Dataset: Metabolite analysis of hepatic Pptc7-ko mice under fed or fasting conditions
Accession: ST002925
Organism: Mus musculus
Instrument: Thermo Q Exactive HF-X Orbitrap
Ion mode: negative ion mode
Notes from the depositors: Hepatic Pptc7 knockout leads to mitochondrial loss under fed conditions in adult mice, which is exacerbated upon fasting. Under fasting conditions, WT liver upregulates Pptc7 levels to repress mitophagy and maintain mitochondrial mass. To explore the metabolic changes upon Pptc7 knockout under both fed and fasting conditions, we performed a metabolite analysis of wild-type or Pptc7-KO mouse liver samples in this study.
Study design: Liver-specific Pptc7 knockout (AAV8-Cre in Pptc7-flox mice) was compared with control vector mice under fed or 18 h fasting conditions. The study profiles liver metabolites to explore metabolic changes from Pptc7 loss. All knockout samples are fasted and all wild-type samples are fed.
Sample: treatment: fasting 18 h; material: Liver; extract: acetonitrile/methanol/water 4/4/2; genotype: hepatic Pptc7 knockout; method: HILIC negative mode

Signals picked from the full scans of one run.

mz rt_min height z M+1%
116.0343 9.18 5.5e6 1 4
108.9954 9.21 7.6e5 - -
75.0076 9.23 2.5e6 - -
243.0546 9.23 2.3e6 - -
84.9501 9.23 1.7e6 - -
99.0077 9.23 1.3e6 - -
85.0033 9.23 1.1e6 - -
190.0350 9.23 6.1e5 - -
198.0741 9.24 4.6e6 1 7
296.1347 9.24 3.5e6 1 12
274.0607 9.24 2.3e6 1 10
140.9072 9.24 2.2e6 1 5
258.0830 9.24 1.3e6 1 16
255.0718 9.24 1.2e6 - -
102.0550 9.24 1.2e6 - -
112.9869 9.24 1.1e6 - -
87.0077 9.24 1.1e6 - -
367.1048 9.24 9.2e5 1 15
141.1265 9.24 8.7e5 - -
187.1080 9.24 7.5e5 - -
269.0876 9.24 7.2e5 - -
212.0590 9.24 7.1e5 - -
238.0927 9.26 3.8e6 1 9
326.1090 9.26 9.7e5 - -
98.0236 9.26 9.3e5 - -
71.0127 9.27 3.6e6 1 4
85.0033 9.27 1.0e6 - -
85.0284 9.27 1.0e6 - -
165.0331 9.27 5.9e5 - -
152.9949 9.28 1.9e6 - -
239.0768 9.30 5.0e6 - -
127.0007 9.30 1.7e6 - -
135.9700 9.30 7.4e5 - -
308.0984 9.30 6.9e5 1 15
378.2412 9.30 6.4e5 1 21
101.0233 9.31 3.1e6 1 5
222.1341 9.31 2.9e6 1 10
143.0339 9.31 1.9e6 - -
99.0077 9.31 1.1e6 - -
140.9862 9.31 8.1e5 - -
180.0587 9.31 5.9e5 - -
161.0446 9.32 3.2e6 - -
124.0063 9.33 1.4e6 - -
219.9770 9.33 6.9e5 - -
120.0373 9.34 1.4e6 - -
131.0340 9.35 6.8e5 - -
221.0661 9.36 2.3e6 1 10
140.9845 9.36 8.5e5 - -
135.9700 9.37 9.2e5 - -
174.9916 9.37 8.5e5 - -
146.0449 9.38 2.2e6 1 7
220.9953 9.38 1.1e6 1 9
141.0479 9.39 5.9e5 - -
262.0694 9.40 1.5e6 1 12
152.9949 9.40 1.1e6 - -
99.0077 9.42 1.3e6 - -
114.9352 9.42 6.0e5 - -
79.9562 9.43 9.2e5 - -
221.0660 9.46 2.1e6 - -
99.0076 9.46 1.2e6 - -
269.0752 9.47 7.1e5 - -
145.0608 9.47 6.3e5 - -
116.0244 9.48 1.8e6 - -
84.9501 9.48 1.3e6 - -
111.0077 9.48 9.0e5 1 10
128.0706 9.50 1.8e6 1 6
119.9459 9.50 8.7e5 - -
140.9853 9.50 8.3e5 - -
114.9352 9.50 7.5e5 - -
101.0233 9.52 1.8e6 - -
79.9563 9.52 1.2e6 - -
148.9692 9.52 8.3e5 - -
145.0133 9.53 1.2e6 - -
116.0244 9.56 1.8e6 - -
101.0233 9.57 1.6e6 - -
116.9275 9.57 7.5e5 - -
216.0984 9.58 2.0e6 1 10
68.0131 9.60 1.0e6 - -
141.1262 9.60 5.9e5 - -
173.0559 9.61 1.9e6 - -
120.0373 9.61 1.4e6 - -
140.9076 9.61 1.3e6 - -
140.9858 9.61 7.9e5 - -
135.9700 9.61 7.0e5 - -
141.1227 9.61 6.4e5 - -
116.9334 9.61 6.3e5 - -
686.1413 9.62 6.6e5 1 27
196.0720 9.64 2.3e6 - -
167.9308 9.65 1.3e6 - -
116.9275 9.65 1.1e6 - -
370.8683 9.66 1.7e6 1 23
140.9076 9.66 1.1e6 - -
254.9606 9.66 8.6e5 - -
146.8497 9.66 6.1e5 - -
119.9459 9.68 7.1e5 - -
310.9017 9.70 2.3e6 - -
292.9456 9.70 1.7e6 - -
391.9079 9.70 1.4e6 1 23
315.9267 9.70 5.9e5 - -
376.1180 9.73 7.3e5 - -
99.0077 9.76 1.5e6 - -
111.0077 9.78 1.3e6 1 7
112.9869 9.78 1.2e6 - -
196.0584 9.78 9.6e5 - -
263.0316 9.78 6.2e5 - -
151.0173 9.78 5.1e6 1 3
290.9447 9.78 2.4e6 1 12
220.0069 9.78 1.5e6 - -
116.9334 9.78 7.4e5 - -
525.6641 9.79 5.8e6 2 45
207.0504 9.79 2.7e6 1 8
84.9501 9.79 1.9e6 - -
524.6561 9.80 1.6e6 2 53
174.9023 9.80 5.8e5 - -
512.6563 9.81 3.6e6 2 44
123.9010 9.81 3.5e6 - -
129.0183 9.81 1.5e6 - -
511.6479 9.82 1.5e6 2 53
274.9498 9.82 1.1e6 - -
113.0234 9.82 1.0e6 - -
258.9858 9.82 7.0e5 - -
351.0565 9.83 1.9e6 1 17
184.0581 9.83 1.3e6 - -
99.0077 9.83 1.2e6 - -
88.0393 9.84 1.4e6 - -
140.9072 9.84 1.1e6 - -
499.6492 9.84 3.1e6 2 41
141.1231 9.84 7.6e5 - -
498.6408 9.85 1.4e6 2 45
116.9334 9.85 9.6e5 - -
174.9825 9.86 2.5e6 - -
497.6327 9.86 1.4e6 2 34
260.0021 9.86 8.4e5 - -
270.1014 9.86 5.8e5 - -
174.9802 9.87 2.3e6 - -
253.0018 9.87 1.2e6 - -
174.0162 9.87 6.4e5 - -
116.0060 9.87 5.8e5 - -
114.9352 9.88 2.2e6 - -
124.0063 9.88 1.4e6 - -
485.6335 9.89 2.4e6 2 45
175.0684 9.89 1.7e6 1 11
157.0049 9.89 7.5e5 - -
154.9464 9.90 4.3e6 - -
473.6335 9.90 3.9e6 2 42
371.0827 9.90 2.5e6 1 15
259.1296 9.90 1.0e6 1 11
484.6245 9.90 8.7e5 2 29
233.9237 9.91 1.5e6 - -
217.1074 9.91 1.2e6 1 13
234.9210 9.91 1.1e6 - -
430.8350 9.91 6.1e5 - -
140.9854 9.91 6.0e5 - -
472.6255 9.92 1.7e6 2 44
194.8740 9.94 2.3e6 1 6
116.0706 9.94 1.8e6 - -
140.9075 9.94 1.1e6 - -
256.0492 9.94 7.9e5 - -
154.8758 9.94 6.9e5 - -
379.0704 9.94 5.9e5 - -
245.0427 9.95 4.8e6 1 5
435.0659 9.95 1.4e6 1 17
135.9700 9.95 1.1e6 - -
459.6180 9.96 2.4e6 2 31
277.0538 9.96 1.0e6 - -
117.9276 9.96 9.6e5 - -
586.0955 9.97 4.5e6 1 20
158.9382 9.97 3.1e6 - -
84.9501 9.97 2.9e6 - -
391.5710 9.97 2.4e6 2 28
272.8830 9.97 2.1e6 - -
413.0910 9.97 2.0e6 1 13
177.0396 9.97 1.9e6 1 8
136.8906 9.97 1.8e6 - -
191.0190 9.97 1.4e6 1 9
391.1092 9.97 1.3e6 - -
210.9309 9.97 1.3e6 - -
129.0183 9.97 1.3e6 - -
195.9050 9.97 1.3e6 1 11
294.9757 9.97 1.2e6 - -
161.9127 9.97 1.2e6 - -
806.1319 9.97 1.2e6 1 38
230.9963 9.97 1.1e6 - -
446.9931 9.97 1.0e6 1 12
399.0946 9.97 9.7e5 - -
237.9498 9.97 8.1e5 - -
299.0243 9.97 8.0e5 - -
135.8938 9.97 6.7e5 - -
369.0158 9.97 6.1e5 - -
274.1294 9.98 1.6e6 1 13
116.0244 9.98 1.5e6 - -
272.1138 9.98 1.0e6 1 9
96.9751 9.98 1.0e6 - -
608.0773 9.98 6.4e5 - -
91.0291 9.99 1.1e6 1 10
314.9297 9.99 1.5e6 1 6
236.9526 9.99 1.1e6 1 27
315.9268 9.99 9.4e5 - -
187.1080 9.99 6.2e5 - -
232.9786 10.00 4.3e6 - -
208.9339 10.00 3.3e6 - -
310.9018 10.00 2.8e6 - -
292.8913 10.00 2.7e6 - -
391.9080 10.00 2.6e6 1 20
370.8683 10.00 2.1e6 1 23
174.9538 10.00 2.1e6 - -
286.9117 10.00 1.3e6 - -
167.9309 10.00 8.3e5 - -
288.9087 10.00 6.2e5 - -
311.9013 10.00 5.9e5 - -
173.9566 10.01 2.7e6 - -
144.0657 10.01 7.6e5 - -
469.8851 10.01 6.3e5 1 34
336.8983 10.02 9.3e5 - -
196.0605 10.02 7.5e5 - -
241.0115 10.03 2.6e6 1 7
208.9844 10.03 2.0e6 - -
151.0117 10.03 1.9e6 - -
303.0323 10.03 1.9e6 - -
445.6022 10.03 1.6e6 2 45
366.0795 10.03 1.6e6 1 17
453.9270 10.03 1.3e6 - -
135.9441 10.03 1.1e6 - -
375.9495 10.04 3.3e6 1 16
297.9722 10.04 3.3e6 - -
155.0453 10.04 1.1e6 - -
193.0347 10.05 1.4e6 - -
206.0098 10.07 5.6e6 - -
228.0872 10.07 1.6e6 - -
320.0653 10.07 1.4e6 - -
281.9962 10.07 8.9e5 - -
124.7165 10.07 7.6e5 - -
399.0943 10.07 7.0e5 - -
401.9461 10.07 6.9e5 - -
419.9565 10.07 6.0e5 - -
181.0281 10.08 2.3e6 - -
165.0395 10.08 2.0e6 - -
355.1175 10.08 7.5e5 - -
305.0809 10.08 6.5e5 - -
123.9340 10.10 2.9e6 - -
124.0800 10.10 2.5e6 - -
123.6695 10.11 2.1e6 - -
124.3460 10.11 2.0e6 - -
123.3705 10.11 9.3e5 - -
123.3032 10.11 8.5e5 - -
126.0929 10.11 6.5e5 - -
874.0953 10.12 4.3e6 1 32
187.0023 10.12 1.5e6 - -
455.1448 10.12 1.4e6 - -
248.7656 10.12 1.1e6 - -
223.9321 10.12 9.8e5 - -
249.2739 10.12 9.8e5 - -
999.1094 10.12 9.3e5 - -
125.9099 10.12 8.0e5 - -
811.5878 10.12 7.4e5 - -
411.9833 10.12 7.3e5 - -
253.0561 10.12 7.0e5 - -
81.9605 10.12 6.5e5 - -
123.5979 10.12 6.0e5 - -
81.9521 10.13 4.6e6 - -
150.0220 10.13 3.9e6 - -
106.9798 10.13 2.6e6 - -
123.6676 10.13 1.9e6 - -
124.4174 10.13 1.8e6 - -
80.9641 10.13 1.8e6 - -
374.0363 10.13 1.3e6 - -
521.0330 10.13 9.9e5 - -
124.6477 10.13 8.0e5 - -
122.9957 10.13 6.9e5 - -
80.9556 10.13 6.8e5 - -
128.0064 10.13 6.5e5 - -
473.1012 10.13 1.7e6 - -
123.5952 10.13 1.4e6 - -
286.9777 10.13 8.9e5 - -
433.1128 10.13 6.2e5 - -
452.1373 10.14 3.7e6 1 14
111.9461 10.14 1.8e6 - -
123.3710 10.14 7.1e5 - -
119.9749 10.15 1.8e6 - -
661.1036 10.15 6.3e5 - -
123.9794 10.16 2.2e6 - -
411.0744 10.16 2.1e6 1 12
431.5864 10.16 1.0e6 2 38
116.0706 10.17 3.0e6 - -
103.0026 10.17 1.8e6 - -
133.0133 10.17 1.5e6 - -
433.0563 10.17 1.4e6 - -
123.9011 10.17 1.4e6 - -
508.1283 10.17 9.6e5 - -
337.0774 10.17 6.7e5 - -
270.0980 10.17 6.6e5 - -
308.0983 10.17 6.3e5 - -
161.9127 10.18 1.6e6 - -
264.0405 10.18 9.4e5 - -
125.8992 10.18 6.0e5 - -
136.8906 10.19 2.5e6 - -
131.0340 10.19 2.2e6 - -
254.0150 10.20 2.8e6 - -
158.9381 10.20 2.5e6 - -
594.0618 10.20 2.3e6 1 23
365.1350 10.20 1.2e6 1 18
135.9700 10.20 1.0e6 - -
135.8937 10.20 8.7e5 - -
117.9276 10.20 8.5e5 - -
194.9962 10.20 7.2e5 - -
248.9729 10.20 6.5e5 - -
368.0628 10.21 1.7e6 1 13
241.0114 10.21 1.4e6 - -
135.9441 10.21 9.3e5 - -
573.1254 10.21 7.7e5 - -
459.5998 10.21 7.4e5 2 37
595.1095 10.21 6.4e5 - -
538.0026 10.21 6.3e5 1 23
285.7465 10.22 6.3e5 - -
378.1039 10.22 6.1e5 - -
446.1094 10.23 6.8e5 - -
558.0640 10.23 1.3e6 1 15
375.9495 10.23 1.3e6 1 19
120.0373 10.23 1.2e6 - -
540.0534 10.23 8.0e5 1 18
236.0042 10.23 8.0e5 - -
208.9843 10.24 2.5e6 - -
143.9904 10.24 7.4e5 - -
469.8851 10.24 6.6e5 1 30
424.5788 10.25 2.1e6 2 32
114.9352 10.25 1.0e6 - -
167.9308 10.25 9.4e5 - -
370.0687 10.26 8.5e5 - -
373.8972 10.26 6.6e5 - -
306.0762 10.27 1.3e6 - -
193.0346 10.28 4.8e6 1 7
136.0064 10.30 4.2e6 1 4
217.9794 10.30 1.5e6 - -
168.9804 10.30 1.1e6 - -
154.0170 10.30 8.0e5 - -
99.0440 10.31 4.0e6 1 6
686.0992 10.31 2.8e6 1 29
331.5548 10.31 2.7e6 2 25
101.0233 10.31 2.6e6 1 6
195.9051 10.31 1.9e6 1 7
376.1357 10.31 1.9e6 1 15
115.0390 10.31 1.8e6 1 6
265.0827 10.31 1.7e6 1 13
173.0922 10.31 1.4e6 1 10
71.0127 10.31 1.4e6 - -
245.1138 10.31 1.2e6 1 11
136.9902 10.31 1.2e6 - -
260.9705 10.31 1.1e6 - -
115.0026 10.31 1.1e6 - -
273.8828 10.31 5.9e5 - -
417.5709 10.32 5.2e6 2 32
272.8830 10.32 3.1e6 - -
267.0719 10.32 1.9e6 1 9
127.0502 10.32 7.9e5 - -
74.0236 10.33 3.8e6 - -
216.0871 10.33 2.0e6 1 8
239.9613 10.33 9.1e5 - -
154.8758 10.33 8.6e5 - -
292.0159 10.34 1.8e6 - -
200.0533 10.34 1.4e6 1 9
140.9074 10.34 7.1e5 - -
142.9976 10.35 7.4e5 - -
280.0282 10.36 1.5e6 - -
315.9267 10.36 1.5e6 - -
111.9461 10.36 7.8e5 - -
232.0822 10.36 7.0e5 - -
170.0426 10.38 1.7e6 1 7
91.0291 10.38 1.2e6 - -
184.0275 10.38 9.5e5 - -
262.0054 10.38 7.4e5 - -
351.0564 10.39 1.1e6 1 17
145.0497 10.39 8.9e5 - -
116.0243 10.40 1.4e6 - -
159.0653 10.40 8.4e5 - -
310.9017 10.41 4.8e6 - -
391.9080 10.41 4.4e6 1 20
370.8683 10.41 3.3e6 1 29
234.9210 10.41 1.5e6 - -
167.9308 10.41 1.0e6 - -
311.9013 10.41 8.8e5 - -
413.0801 10.41 7.8e5 - -
292.8912 10.42 4.2e6 - -
314.9300 10.42 2.3e6 - -
292.9456 10.42 2.2e6 - -
286.9116 10.42 1.9e6 - -
210.9309 10.42 1.9e6 - -
187.0604 10.42 1.6e6 1 11
410.5631 10.42 1.2e6 - -
244.0822 10.42 1.1e6 1 9
469.8850 10.42 9.9e5 - -
111.9461 10.42 9.8e5 - -
430.8350 10.42 9.1e5 - -
373.8972 10.42 8.9e5 - -
288.9086 10.42 8.3e5 - -
295.9200 10.42 8.3e5 - -
293.8906 10.42 8.2e5 - -
143.0704 10.42 6.4e5 - -
312.8983 10.42 6.3e5 - -
157.0133 10.43 2.0e6 1 7
114.0550 10.44 1.5e6 - -
